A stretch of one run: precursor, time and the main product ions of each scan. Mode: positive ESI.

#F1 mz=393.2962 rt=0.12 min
idx	m/z (Th)	Relative intensity
1	149.0229	100
2	329.1758	25
3	150.0289	23
4	327.1597	19
5	393.3013	19
6	144.9588	18
7	151.0193	17
8	365.2005	17
9	347.1891	15
10	116.9641	15
11	284.8731	13
12	163.1222	13
13	100.9750	13
14	54.9669	13
15	365.8829	12
16	309.1532	12
17	325.1485	12
18	179.0229	12
19	307.1398	11
20	317.2232	11
21	243.0697	11
22	259.0930	11

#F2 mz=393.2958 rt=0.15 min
idx	m/z (Th)	Relative intensity
1	149.0233	100
2	393.2963	19
3	327.1590	14
4	309.1513	10
5	150.0262	10
6	151.0236	9
7	325.1416	9
8	311.1635	9
9	187.0072	9
10	167.0114	9
11	175.0370	8
12	271.0955	8
13	215.0430	8
14	201.1568	7
15	165.0050	7
16	169.0090	7
17	110.9923	7
18	210.0959	7
19	305.1326	7
20	314.9543	7
21	237.1659	6
22	340.8386	6

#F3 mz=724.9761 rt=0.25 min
idx	m/z (Th)	Relative intensity
1	701.9548	100
2	702.9646	50
3	582.0222	23
4	703.9592	23
5	681.9565	20
6	560.9891	17
7	713.9546	16
8	711.9504	15
9	683.9502	15
10	619.9364	14
11	50.0657	13
12	107.0528	13
13	321.2156	13
14	724.9727	13
15	602.0107	12
16	639.9435	12
17	478.8897	12
18	685.9533	12
19	295.9075	11
20	354.8902	11
21	373.8506	11
22	392.8983	10

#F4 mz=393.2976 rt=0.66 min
idx	m/z (Th)	Relative intensity
1	149.0220	100
2	347.1899	36
3	150.0273	28
4	307.1332	19
5	327.1619	17
6	164.8992	17
7	329.1771	16
8	309.1510	15
9	326.1473	14
10	121.0256	14
11	100.0463	13
12	107.0136	13
13	198.8710	13
14	226.9968	13
15	232.9294	13
16	255.1085	13
17	67.9169	13
18	150.9867	13
19	152.9669	13
20	323.1458	13
21	365.1949	13
22	369.2432	13

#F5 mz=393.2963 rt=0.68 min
idx	m/z (Th)	Relative intensity
1	149.0235	100
2	393.2984	32
3	150.0292	25
4	347.1899	24
5	329.1750	16
6	309.1505	15
7	121.0308	12
8	252.9382	11
9	326.1461	11
10	209.0504	11
11	311.1647	11
12	105.0322	10
13	327.1636	10
14	295.0700	9
15	178.9829	9
16	310.8504	9
17	169.0348	9
18	295.1588	8
19	126.9711	8
20	108.9762	8
21	129.0561	8
22	132.9858	8

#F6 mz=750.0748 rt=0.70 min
idx	m/z (Th)	Relative intensity
1	129.0525	100
2	108.0216	13
3	130.1631	12
4	437.0140	11
5	131.1604	11
6	588.8595	10
7	528.7239	9
8	130.0562	9
9	403.0382	9
10	485.0034	9
11	652.6192	9
12	126.0499	9
13	312.8620	9
14	506.9255	8
15	542.7390	8
16	148.9830	8
17	334.0716	8
18	287.7570	8
19	465.8114	8
20	602.7148	8
21	626.7019	8
22	290.0144	8

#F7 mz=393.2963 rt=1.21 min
idx	m/z (Th)	Relative intensity
1	149.0242	100
2	393.2982	18
3	348.1924	17
4	329.1741	17
5	139.9829	14
6	168.9975	12
7	327.1619	12
8	111.1138	11
9	116.9651	10
10	187.0162	10
11	154.9898	10
12	104.0587	9
13	188.1426	9
14	126.9533	8
15	131.9768	8
16	159.1117	8
17	167.0348	8
18	247.0607	8
19	347.1866	8
20	127.9904	8
21	321.2726	8
22	166.0347	8

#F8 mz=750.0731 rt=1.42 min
idx	m/z (Th)	Relative intensity
1	129.0513	100
2	130.0569	20
3	130.1581	18
4	257.0555	11
5	644.0016	10
6	237.2056	9
7	382.8092	9
8	309.1949	8
9	604.0090	8
10	506.7690	7
11	566.7953	7
12	240.1601	7
13	328.9861	7
14	644.0903	7
15	358.1781	7
16	439.1402	7
17	353.8758	7
18	735.8910	7
19	386.9158	6
20	529.0670	6
21	633.9238	6
22	435.8678	6

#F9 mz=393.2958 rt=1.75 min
idx	m/z (Th)	Relative intensity
1	149.0247	100
2	347.1920	14
3	326.8299	12
4	329.1790	12
5	311.1640	10
6	327.1591	9
7	189.0242	7
8	158.0238	7
9	305.1360	7
10	156.9809	6
11	128.9681	6
12	237.1781	6
13	271.0945	6
14	277.0903	6
15	130.9810	6
16	150.0293	6
17	98.9557	6
18	234.9119	6
19	241.9132	6
20	269.2184	6
21	271.1154	6
22	145.0183	6

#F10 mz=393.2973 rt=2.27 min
idx	m/z (Th)	Relative intensity
1	149.0224	100
2	393.2963	31
3	309.1522	14
4	307.1351	14
5	329.1725	11
6	327.1593	11
7	325.1424	10
8	347.1831	10
9	118.9461	9
10	311.1721	8
11	153.0434	8
12	237.0496	8
13	167.0435	8
14	77.9340	8
15	305.1222	8
16	275.1520	7
17	326.8587	7
18	129.0697	7
19	227.0688	7
20	114.0902	7
21	115.9513	7
22	241.9503	7

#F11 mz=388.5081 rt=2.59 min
idx	m/z (Th)	Relative intensity
1	149.0228	100
2	101.0584	35
3	111.0455	18
4	341.2495	16
5	96.9351	13
6	121.0321	13
7	160.9945	13
8	202.2012	13
9	177.0626	12
10	171.0437	12
11	201.1764	12
12	225.8749	11
13	290.0478	11
14	323.2278	11
15	224.0799	11
16	264.8846	11
17	221.1583	11
18	131.0033	10
19	135.1494	10
20	332.2210	10
21	217.0841	10
22	225.0483	10

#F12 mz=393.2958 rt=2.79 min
idx	m/z (Th)	Relative intensity
1	149.0241	100
2	347.1920	14
3	325.1457	13
4	329.1774	13
5	327.1608	12
6	108.0237	11
7	328.1575	11
8	309.1950	11
9	118.9656	10
10	107.9638	9
11	116.9666	9
12	271.0940	9
13	113.9714	9
14	209.0551	9
15	369.2446	8
16	136.1196	8
17	138.8304	8
18	309.1522	8
19	121.0285	8
20	218.9027	8
21	330.1961	8
22	170.9763	8

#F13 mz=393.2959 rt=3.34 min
idx	m/z (Th)	Relative intensity
1	149.0230	100
2	393.2981	19
3	329.1736	16
4	150.0261	11
5	191.0163	10
6	309.1519	10
7	327.1655	9
8	335.2426	8
9	349.1943	7
10	66.0006	7
11	227.9532	7
12	270.8189	7
13	247.9392	7
14	193.0549	7
15	350.3989	6
16	281.1807	6
17	237.1596	6
18	172.9940	6
19	220.8658	6
20	325.1454	6
21	192.9583	6
22	247.0833	6

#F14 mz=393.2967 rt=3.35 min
idx	m/z (Th)	Relative intensity
1	149.0235	100
2	150.0280	18
3	231.0672	14
4	347.1927	14
5	327.1631	13
6	193.0497	13
7	370.2191	12
8	249.0768	12
9	311.1627	11
10	116.0071	11
11	272.9692	10
12	209.9488	10
13	290.9051	10
14	128.9613	9
15	146.0254	9
16	197.0333	9
17	331.2000	9
18	345.1938	9
19	216.0150	9
20	242.8663	9
21	250.1636	9
22	313.1750	9

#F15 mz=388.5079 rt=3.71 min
idx	m/z (Th)	Relative intensity
1	149.0226	100
2	101.0610	14
3	129.0542	12
4	111.0446	12
5	176.9939	9
6	97.1035	8
7	208.9736	8
8	183.1183	8
9	308.0146	8
10	179.0006	8
11	301.0591	8
12	368.8932	8
13	104.0546	7
14	115.9575	7
15	105.0323	7
16	296.9307	7
17	309.1670	7
18	286.9147	7
19	302.8900	7
20	244.8968	7
21	299.9012	7
22	105.0098	7

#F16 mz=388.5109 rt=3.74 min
idx	m/z (Th)	Relative intensity
1	149.0230	100
2	111.0435	26
3	310.2059	15
4	149.0462	14
5	129.0539	12
6	170.9970	12
7	179.0056	12
8	359.2474	12
9	211.9324	12
10	132.9629	11
11	277.0936	11
12	187.0044	11
13	112.0461	11
14	341.1908	11
15	115.9579	11
16	259.0801	11
17	309.1968	11
18	126.9666	10
19	167.0351	10
20	150.0248	10
21	252.0222	10
22	266.2161	10

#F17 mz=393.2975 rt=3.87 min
idx	m/z (Th)	Relative intensity
1	149.0238	100
2	393.2947	25
3	329.1750	10
4	365.1989	9
5	150.0251	9
6	311.1754	9
7	256.9123	9
8	307.1343	9
9	167.0147	9
10	327.1867	8
11	167.0610	8
12	154.9824	8
13	121.0303	7
14	170.9790	7
15	234.9273	7
16	129.0721	7
17	105.0384	7
18	177.0390	7
19	195.0657	7
20	347.1898	7
21	88.9902	7
22	137.0863	7

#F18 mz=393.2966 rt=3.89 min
idx	m/z (Th)	Relative intensity
1	149.0235	100
2	150.0283	28
3	393.2994	27
4	116.9654	16
5	159.0125	16
6	144.9992	14
7	257.0825	12
8	347.1882	11
9	327.1702	11
10	175.0002	10
11	97.9891	10
12	109.1018	10
13	297.1179	10
14	80.9460	9
15	217.9890	9
16	312.0435	9
17	247.0607	9
18	177.0125	9
19	224.9917	9
20	247.1482	9
21	327.1428	9
22	121.0432	9

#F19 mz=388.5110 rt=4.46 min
idx	m/z (Th)	Relative intensity
1	149.0235	100
2	111.0436	26
3	101.0580	16
4	129.0522	16
5	121.0280	14
6	295.8904	13
7	232.0233	13
8	345.1942	12
9	84.9599	11
10	292.0253	11
11	148.8425	11
12	116.9663	11
13	291.0237	11
14	309.1286	9
15	248.0584	9
16	242.1267	9
17	105.0710	9
18	131.9928	9
19	386.3727	9
20	157.1031	9
21	235.1161	9
22	265.1373	8

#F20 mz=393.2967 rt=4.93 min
idx	m/z (Th)	Relative intensity
1	149.0233	100
2	393.2945	27
3	347.1841	19
4	311.1609	15
5	159.1177	14
6	327.1679	10
7	363.0517	10
8	151.0276	9
9	53.0096	9
10	146.9750	9
11	269.0944	8
12	236.9240	8
13	329.1780	8
14	47.9063	8
15	159.0174	8
16	80.9460	7
17	301.2039	7
18	309.1641	7
19	229.1223	7
20	157.1012	7
21	249.1365	7
22	217.0711	7

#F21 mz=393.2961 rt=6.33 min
idx	m/z (Th)	Relative intensity
1	149.0231	100
2	327.1602	19
3	347.1881	15
4	307.1339	14
5	349.1951	14
6	243.8963	13
7	308.9820	12
8	309.1497	12
9	243.0619	11
10	206.0244	11
11	348.2030	11
12	160.0999	10
13	205.0695	10
14	115.9794	10
15	261.0327	10
16	389.1953	10
17	147.0074	10
18	311.1507	10
19	235.9247	10
20	288.2397	10
21	266.9142	10
22	321.9322	10

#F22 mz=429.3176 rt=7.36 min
idx	m/z (Th)	Relative intensity
1	429.3172	100
2	411.3539	13
3	311.2930	13
4	158.9612	12
5	369.1936	12
6	352.0830	10
7	197.8938	10
8	367.8094	9
9	341.1320	9
10	342.2050	9
11	213.0038	9
12	371.8618	9
13	311.0958	8
14	182.9918	8
15	303.1424	8
16	320.7559	8
17	119.0913	8
18	147.0145	8
19	322.8278	8
20	411.2491	8
21	427.3354	8
22	311.7413	8

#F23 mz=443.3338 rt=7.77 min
idx	m/z (Th)	Relative intensity
1	443.3341	100
2	116.1464	6
3	95.0866	5
4	411.1445	5
5	146.8989	5
6	90.9759	5
7	309.1950	5
8	292.7833	5
9	343.8878	5
10	166.9478	5
11	249.1931	5
12	361.2096	5
13	157.0756	4
14	204.9299	4
15	107.0898	4
16	145.0974	4
17	218.9292	4
18	315.1872	4
19	376.8314	4
20	324.9818	4
21	144.0957	4
22	205.0181	4

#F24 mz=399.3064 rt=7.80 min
idx	m/z (Th)	Relative intensity
1	399.3077	100
2	115.9599	16
3	133.9689	10
4	351.1794	9
5	144.1005	8
6	383.3697	8
7	132.9675	8
8	164.9657	7
9	318.1646	7
10	125.9986	7
11	223.0398	7
12	269.9398	7
13	298.9725	7
14	375.9791	7
15	111.0803	7
16	133.9482	7
17	134.9716	7
18	243.0741	7
19	292.8205	7
20	288.1114	7
21	117.9573	7
22	297.1775	6

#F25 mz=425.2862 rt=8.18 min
idx	m/z (Th)	Relative intensity
1	425.2865	100
2	187.9625	10
3	255.1180	9
4	308.8069	9
5	228.1153	9
6	345.8923	9
7	364.7885	8
8	117.9616	8
9	148.9394	8
10	185.8860	8
11	225.0422	8
12	135.0039	8
13	196.9915	8
14	372.7709	8
15	159.1102	8
16	203.1890	7
17	128.9680	7
18	310.1782	7
19	139.9922	7
20	175.9955	7
21	281.1288	7
22	120.0868	7

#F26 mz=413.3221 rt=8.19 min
idx	m/z (Th)	Relative intensity
1	413.3218	100
2	187.1457	13
3	109.1006	9
4	314.9929	9
5	218.8996	9
6	222.0077	9
7	411.3607	8
8	91.0554	8
9	345.1757	8
10	243.8867	8
11	137.1349	8
12	205.9869	8
13	347.1838	8
14	309.1948	7
15	310.2163	7
16	121.0956	7
17	274.1299	7
18	362.3285	7
19	191.8856	7
20	189.1308	7
21	208.9534	7
22	132.9651	7

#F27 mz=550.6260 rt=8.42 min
idx	m/z (Th)	Relative intensity
1	550.6276	100
2	80.9513	16
3	223.0675	14
4	268.9834	14
5	342.1755	14
6	364.8302	14
7	125.0675	13
8	367.0358	13
9	379.8510	13
10	390.4154	13
11	321.0371	13
12	217.0751	13
13	230.0137	12
14	257.2434	12
15	346.7209	12
16	158.9572	12
17	164.7970	12
18	330.8672	12
19	481.1932	12
20	308.9012	12
21	378.2139	12
22	469.6545	12

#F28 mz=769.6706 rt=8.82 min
idx	m/z (Th)	Relative intensity
1	769.6725	100
2	194.9954	38
3	228.9994	35
4	214.9857	30
5	198.9898	27
6	518.3902	25
7	229.9982	24
8	213.0073	24
9	449.2968	20
10	269.0784	20
11	408.7378	19
12	237.0344	18
13	184.8918	18
14	212.0021	17
15	477.0558	17
16	212.9729	17
17	198.0115	17
18	162.9066	16
19	569.9475	16
20	435.3621	16
21	267.0822	15
22	197.0069	15

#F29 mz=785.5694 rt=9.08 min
idx	m/z (Th)	Relative intensity
1	785.5702	100
2	769.6748	39
3	205.0266	16
4	271.1266	15
5	300.0770	14
6	267.0991	14
7	770.6846	14
8	297.2390	13
9	342.7863	13
10	447.7512	13
11	685.0626	12
12	376.8158	12
13	434.2944	12
14	139.1069	12
15	214.9861	12
16	389.3087	12
17	503.6724	12
18	242.8571	11
19	142.9454	11
20	230.0032	11
21	561.3374	11
22	140.1451	11

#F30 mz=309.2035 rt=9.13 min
idx	m/z (Th)	Relative intensity
1	200.8559	100
2	259.8669	91
3	218.8666	86
4	131.0922	72
5	230.1377	69
6	170.1534	68
7	236.8783	68
8	155.0863	66
9	128.1095	65
10	120.9623	63
11	223.1141	62
12	156.0186	60
13	290.8952	60
14	186.8931	59
15	220.8293	59
16	84.9581	58
17	139.0004	58
18	214.2076	57
19	219.8671	56
20	83.0830	55
21	156.1378	54
22	78.9305	53

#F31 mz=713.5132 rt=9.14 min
idx	m/z (Th)	Relative intensity
1	713.5148	100
2	209.0519	16
3	284.8142	15
4	603.4830	13
5	151.1506	11
6	200.1291	11
7	265.8467	10
8	329.2317	10
9	288.9760	10
10	695.5981	10
11	602.4849	9
12	200.1094	9
13	444.1581	9
14	219.0528	9
15	124.0847	9
16	367.3563	8
17	601.4891	8
18	242.8469	8
19	425.3164	8
20	366.9449	8
21	504.3735	8
22	82.9454	8

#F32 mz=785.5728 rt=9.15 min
idx	m/z (Th)	Relative intensity
1	785.5725	100
2	769.6711	5
3	770.6877	4
4	194.9975	3
5	230.0002	3
6	247.0137	3
7	197.0129	3
8	181.0849	2
9	198.0124	2
10	210.9871	2
11	782.6376	2
12	161.1303	2
13	291.7942	2
14	771.6716	2
15	111.1159	2
16	603.4920	2
17	783.6425	2
18	523.1802	2
19	339.0864	2
20	601.4935	2
21	768.4156	2
22	164.9897	2

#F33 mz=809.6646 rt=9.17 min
idx	m/z (Th)	Relative intensity
1	809.6650	100
2	429.1691	2
3	80.9515	2
4	807.7565	2
5	338.3181	1
6	770.6805	1
7	807.8243	1
8	384.2731	1
9	159.0149	1
10	204.1622	1
11	248.0145	1
12	179.0016	1
13	420.2597	1
14	343.1913	1
15	770.8257	1
16	451.2832	1
17	465.0695	1
18	533.3922	1
19	737.5691	1
20	807.6475	1
21	247.9644	1
22	604.3265	1

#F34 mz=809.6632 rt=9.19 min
idx	m/z (Th)	Relative intensity
1	809.6644	100
2	771.6770	3
3	772.6812	2
4	429.1748	2
5	769.6768	2
6	183.9964	2
7	422.3408	2
8	147.1206	2
9	178.9976	1
10	194.9989	1
11	216.9218	1
12	767.2426	1
13	214.9937	1
14	228.9984	1
15	169.0762	1
16	195.9912	1
17	771.7534	1
18	700.3033	1
19	807.4121	1
20	281.0855	1
21	330.2583	1
22	398.4500	1

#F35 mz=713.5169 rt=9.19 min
idx	m/z (Th)	Relative intensity
1	713.5173	100
2	601.4761	8
3	603.4828	5
4	429.2816	5
5	602.4840	4
6	711.4691	4
7	115.1096	4
8	457.9633	4
9	247.1106	4
10	329.2411	3
11	136.0802	3
12	198.9804	3
13	317.2622	3
14	322.1746	3
15	661.9457	3
16	284.8124	3
17	605.4794	3
18	101.0710	3
19	230.9978	3
20	314.1398	3
21	341.2019	3
22	383.2840	3

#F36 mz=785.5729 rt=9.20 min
idx	m/z (Th)	Relative intensity
1	785.5735	100
2	769.6716	5
3	247.0071	3
4	770.6690	3
5	180.9779	3
6	143.1095	3
7	197.0147	3
8	99.1139	3
9	284.8181	3
10	449.2815	3
11	228.9998	3
12	329.2398	2
13	602.4865	2
14	782.6768	2
15	604.4810	2
16	230.9978	2
17	705.4099	2
18	707.0215	2
19	281.0989	2
20	353.1695	2
21	431.4178	2
22	461.3346	2

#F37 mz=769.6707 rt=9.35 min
idx	m/z (Th)	Relative intensity
1	769.6708	100
2	213.0061	65
3	194.9955	61
4	229.0003	56
5	210.9922	41
6	179.0007	39
7	197.0141	33
8	198.9928	28
9	435.2755	27
10	180.9791	25
11	247.0100	22
12	267.0911	22
13	164.9836	21
14	214.9872	21
15	283.0863	19
16	281.1024	19
17	249.0771	16
18	451.2856	16
19	198.0128	15
20	329.2378	14
21	184.8920	13
22	181.0003	12

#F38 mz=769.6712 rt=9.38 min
idx	m/z (Th)	Relative intensity
1	769.6719	100
2	229.0019	50
3	214.9865	46
4	213.0063	46
5	194.9951	42
6	230.0005	33
7	197.0134	30
8	247.0100	29
9	231.0009	29
10	210.9899	26
11	179.0016	25
12	164.9872	22
13	435.2767	19
14	217.0077	17
15	281.1046	15
16	180.9791	15
17	180.0014	14
18	198.9870	13
19	283.0959	12
20	232.9971	11
21	199.9885	10
22	451.2708	10

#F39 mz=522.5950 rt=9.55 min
idx	m/z (Th)	Relative intensity
1	522.5928	100
2	482.2894	15
3	184.8911	12
4	487.1559	11
5	481.2782	10
6	341.2094	10
7	343.2137	10
8	348.1736	9
9	366.1456	9
10	116.9663	9
11	270.3122	9
12	441.7940	9
13	156.9785	9
14	181.0235	9
15	287.1068	9
16	164.1522	9
17	424.9638	9
18	180.8978	8
19	230.0373	8
20	288.9590	8
21	475.3768	8
22	520.5784	8

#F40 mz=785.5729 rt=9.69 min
idx	m/z (Th)	Relative intensity
1	785.5770	100
2	769.6765	70
3	770.6705	44
4	229.0028	32
5	457.4047	18
6	436.2795	15
7	197.0106	15
8	213.0086	13
9	771.6869	13
10	265.0844	12
11	783.4743	12
12	751.5647	11
13	568.0652	10
14	277.2595	10
15	449.2937	10
16	281.1151	10
17	413.2720	10
18	283.0825	10
19	231.0253	9
20	198.0116	9
21	263.0989	9
22	282.1033	9

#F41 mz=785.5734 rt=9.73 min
idx	m/z (Th)	Relative intensity
1	785.5735	100
2	769.6688	73
3	770.6728	30
4	228.9995	23
5	603.4954	20
6	197.0157	19
7	604.5004	18
8	214.0089	17
9	194.9949	16
10	436.2724	16
11	229.9959	16
12	179.0022	16
13	247.0076	15
14	214.9890	14
15	771.6740	14
16	241.2706	13
17	182.0010	13
18	783.8100	12
19	231.0100	12
20	612.4124	11
21	340.0940	11
22	667.7690	11

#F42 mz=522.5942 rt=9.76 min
idx	m/z (Th)	Relative intensity
1	522.5967	100
2	190.8990	17
3	132.9905	13
4	481.2816	12
5	282.2834	11
6	195.1267	10
7	270.3185	9
8	269.2544	9
9	299.3679	9
10	219.8656	9
11	227.2036	9
12	328.3304	9
13	133.1005	9
14	324.0292	9
15	275.0195	8
16	170.1870	8
17	273.9425	8
18	519.8982	8
19	520.5057	8
20	508.4201	8
21	253.0965	8
22	507.4094	8

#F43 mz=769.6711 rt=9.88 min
idx	m/z (Th)	Relative intensity
1	769.6736	100
2	229.0018	43
3	197.0133	33
4	179.0020	33
5	194.9980	32
6	210.9894	29
7	213.0083	27
8	214.9877	27
9	198.9885	22
10	449.2897	17
11	435.2750	17
12	164.9832	16
13	232.9941	12
14	182.9928	12
15	247.0161	12
16	196.9846	12
17	198.0107	12
18	195.9957	11
19	283.0880	10
20	281.1052	9
21	211.9904	9
22	267.0904	9

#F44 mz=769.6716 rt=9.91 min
idx	m/z (Th)	Relative intensity
1	769.6747	100
2	229.0028	60
3	194.9960	37
4	179.0006	29
5	210.9915	27
6	213.0065	26
7	197.0117	25
8	247.0137	22
9	214.9857	19
10	230.0037	18
11	232.9977	16
12	211.9910	15
13	281.1078	14
14	435.2815	12
15	196.9747	11
16	217.0008	10
17	199.9876	10
18	180.9781	10
19	449.2886	9
20	195.9965	8
21	198.0107	8
22	200.9871	7

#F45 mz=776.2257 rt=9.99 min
idx	m/z (Th)	Relative intensity
1	355.0700	100
2	299.0604	46
3	223.0631	30
4	300.0625	28
5	371.0994	27
6	357.0728	26
7	149.0452	22
8	285.0080	19
9	601.4846	19
10	359.0271	19
11	356.0671	17
12	429.0897	17
13	360.0294	17
14	225.0420	15
15	297.0817	13
16	341.0141	13
17	345.9739	11
18	224.0619	10
19	372.0987	10
20	361.0272	10
21	281.0509	10
22	200.9849	10

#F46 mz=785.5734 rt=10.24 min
idx	m/z (Th)	Relative intensity
1	769.6766	100
2	785.5662	61
3	213.0043	41
4	457.4098	41
5	194.9985	37
6	229.0003	33
7	770.6752	28
8	197.0134	22
9	435.2743	20
10	179.0019	19
11	177.1476	17
12	164.9837	17
13	230.0203	17
14	281.1105	16
15	91.0518	15
16	598.4434	15
17	198.9919	14
18	247.0105	14
19	232.9936	14
20	268.1012	14
21	279.0900	14
22	401.3406	14

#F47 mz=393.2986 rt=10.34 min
idx	m/z (Th)	Relative intensity
1	149.0233	100
2	393.2970	76
3	134.0974	61
4	284.2913	39
5	282.2169	38
6	237.1539	34
7	322.2643	32
8	324.2515	31
9	169.1178	29
10	167.0370	27
11	135.1010	26
12	268.1109	24
13	152.0735	24
14	149.0925	23
15	323.2569	23
16	365.1386	23
17	336.3652	23
18	387.9886	23
19	305.1329	22
20	294.3061	22
21	332.1710	21
22	214.1554	19

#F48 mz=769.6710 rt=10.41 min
idx	m/z (Th)	Relative intensity
1	769.6728	100
2	197.0120	37
3	194.9991	29
4	229.0022	26
5	210.9908	26
6	179.0023	25
7	213.0065	24
8	247.0127	21
9	214.9899	14
10	435.2692	12
11	267.0883	12
12	232.9999	10
13	451.2721	10
14	281.1058	10
15	198.9885	9
16	230.0018	9
17	182.9990	9
18	164.9881	9
19	436.2845	8
20	165.9816	8
21	180.9782	8
22	265.0691	8

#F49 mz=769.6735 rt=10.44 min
idx	m/z (Th)	Relative intensity
1	769.6743	100
2	229.0014	46
3	194.9949	36
4	164.9857	33
5	213.0082	32
6	197.0116	29
7	435.2806	27
8	214.9908	25
9	214.0064	25
10	179.0028	23
11	267.0870	17
12	210.9899	17
13	247.0155	15
14	180.9791	14
15	198.9882	13
16	297.0971	13
17	196.9751	12
18	149.1349	11
19	283.0889	11
20	283.1172	11
21	449.3028	10
22	602.3793	10

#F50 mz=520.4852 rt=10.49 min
idx	m/z (Th)	Relative intensity
1	517.4616	100
2	353.2523	94
3	515.2363	94
4	187.1135	93
5	316.2403	90
6	365.1768	90
7	266.2426	88
8	298.3408	88
9	324.1944	84
10	270.3229	82
11	441.8448	79
12	466.4305	78
13	350.8093	74
14	518.3183	74
15	501.4897	71
16	189.1312	69
17	517.4125	69
18	207.0816	62
19	317.0433	62
20	409.0357	62
21	475.3558	62
22	481.2904	60

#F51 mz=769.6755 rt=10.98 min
idx	m/z (Th)	Relative intensity
1	769.6810	100
2	179.0006	30
3	213.0083	29
4	197.0097	26
5	229.0006	23
6	194.9954	20
7	210.9935	17
8	247.0169	15
9	196.0006	14
10	214.9823	13
11	198.9895	12
12	215.9881	12
13	450.2945	11
14	267.0927	9
15	150.1338	9
16	505.5864	9
17	107.0842	8
18	453.2908	8
19	261.0339	8
20	163.0012	8
21	350.3154	8
22	449.2843	8

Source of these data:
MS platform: maXis
Sample: method: maXis, positive mode; run type: blank
Study: 137 Standards maXis No Background Positive
Tags: 137 Standards, Calibration Curve
